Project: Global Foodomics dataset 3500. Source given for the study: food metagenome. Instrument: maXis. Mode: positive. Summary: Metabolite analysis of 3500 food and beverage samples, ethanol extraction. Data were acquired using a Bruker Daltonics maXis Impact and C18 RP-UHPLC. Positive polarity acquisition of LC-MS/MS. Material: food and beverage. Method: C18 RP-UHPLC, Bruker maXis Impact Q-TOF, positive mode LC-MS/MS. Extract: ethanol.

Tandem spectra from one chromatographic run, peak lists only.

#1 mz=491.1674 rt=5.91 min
257.0768  999
258.0793  132
149.0573  112
131.0469  105
489.1930  84
123.0419  83
384.0966  59
103.0532  40
488.2095  39
295.0965  39
397.1416  36
379.1353  35
425.1354  33
356.1021  30
385.1026  28
173.0584  27
383.1251  26
277.0823  23
386.1080  23
161.0579  22
167.0695  22
341.0802  21
148.0740  21
334.1423  21
408.1304  20
174.0905  20

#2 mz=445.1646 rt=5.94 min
161.0578  999
375.0862  976
402.1325  592
213.0534  500
203.0687  369
185.0582  330
376.0887  300
403.1391  283
404.1257  281
213.0889  271
374.1353  249
295.0964  244
123.0426  241
145.0636  225
173.0585  209
175.0733  205
163.0741  200
157.0622  197
167.0473  187
227.1022  176
376.1255  176
399.1642  165
186.0640  162
231.0652  159
177.0529  156
335.0865  155
162.0620  154
160.0742  150

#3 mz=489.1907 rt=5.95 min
161.0588  999
225.0893  621
332.1265  486
123.0424  366
243.0626  307
211.0735  304
442.1656  304
149.0582  271
197.0587  263
131.0478  231
356.1027  220
257.0782  219
373.0696  214
163.0723  212
174.0893  198
384.0999  194
447.1692  194
419.1121  179
346.1167  171
145.0631  168
173.0609  167
357.1121  167
185.0566  156
212.0802  155
295.0945  154
373.1076  148
227.0672  147
359.0959  146

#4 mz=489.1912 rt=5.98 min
401.1234  999
225.0899  767
161.0576  609
402.1166  521
400.1203  379
373.0687  232
373.1285  228
343.0963  227
362.1371  225
447.1651  219
163.0731  210
419.1722  207
286.1044  206
356.1037  202
131.0481  194
403.1166  189
255.0880  180
197.0575  175
374.1123  171
346.1200  169
226.0939  168
145.0638  155
295.0960  147
123.0421  146
177.0537  144
402.1680  143
384.1041  139
197.0945  137

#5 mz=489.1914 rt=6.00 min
161.0579  999
401.1255  968
362.1376  704
373.1285  550
447.1664  521
225.0894  510
419.1717  472
402.1684  468
402.1216  375
400.1207  318
299.1127  282
373.0713  268
163.0729  263
374.1285  258
145.0633  221
390.1319  216
356.1063  203
211.0727  193
228.0644  186
197.0593  181
242.0797  175
363.1378  165
372.1211  160
173.0598  160
346.1187  158
237.0894  154
149.0578  152
212.0800  150

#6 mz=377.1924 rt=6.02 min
377.1927  999
186.0922  120
218.1529  109
216.1016  96
259.1192  87
123.0415  86
149.0579  70
296.1245  70
234.1141  68
131.0473  68
294.1110  64
172.0749  56
103.0536  52
188.1042  51
148.0731  35
295.1091  35

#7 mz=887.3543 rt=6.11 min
444.1804  999
375.1461  468
445.1838  301
403.1410  214
376.1495  120
318.1116  79
404.1441  55
358.1430  53
446.1867  45
347.1511  22

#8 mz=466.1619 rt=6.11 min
466.1615  999
397.1275  981
398.1296  299
380.1240  293
425.1198  245
396.1198  222
369.1305  209
251.0523  204
408.1185  195
424.1125  136
279.0495  134
250.0434  131
303.0880  129
426.1254  113
278.0429  100
411.1006  98
382.1031  96
249.0731  95
384.0858  91
248.0686  79
429.1174  79
276.0591  79
381.1281  78
301.0857  77
169.0622  73
410.1054  71
374.1328  70
407.1055  70

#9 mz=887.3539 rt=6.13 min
444.1801  999
375.1460  583
403.1409  313
445.1838  295
376.1494  144
318.1117  110
404.1441  76
358.1428  73
446.1856  47
347.1510  29
319.1150  24
359.1461  22
239.0920  20

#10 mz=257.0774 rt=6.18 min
255.0873  999
228.0636  457
254.0812  247
226.0846  122
210.0909  98
208.0719  96
240.0617  75
116.0618  71
227.0854  68
238.0824  64
140.0387  62
236.0683  57
209.0823  50
214.0478  45
112.0360  44
184.0712  42

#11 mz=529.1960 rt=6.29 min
488.2057  999
162.0894  773
248.1267  481
429.1550  278
306.1115  257
320.1261  239
442.1626  188
328.1167  165
236.1270  152
149.0582  146
123.0411  141
161.0581  130
131.0478  118
255.0652  108
278.1165  91
364.1548  89
366.1714  78
186.0901  75
281.0775  73
365.1633  69
319.1162  67
269.0809  66
251.0694  65
295.1017  63
235.1183  60
150.0895  60
163.0948  58
404.1483  57

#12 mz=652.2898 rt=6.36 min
652.2892  999
123.0431  129
606.2434  74
243.0629  72
225.0549  59
297.1092  37
227.0701  31
607.2573  31
148.0748  26
199.0740  26
245.0794  25
442.1676  25
187.0734  24
488.2031  24
172.1078  23
177.0882  22
454.1975  22
283.1166  21
149.0580  21
153.0552  20
339.1572  19
336.1266  19
283.1021  18
187.0345  17
181.0632  17
500.2462  17
162.0909  16
197.0569  15
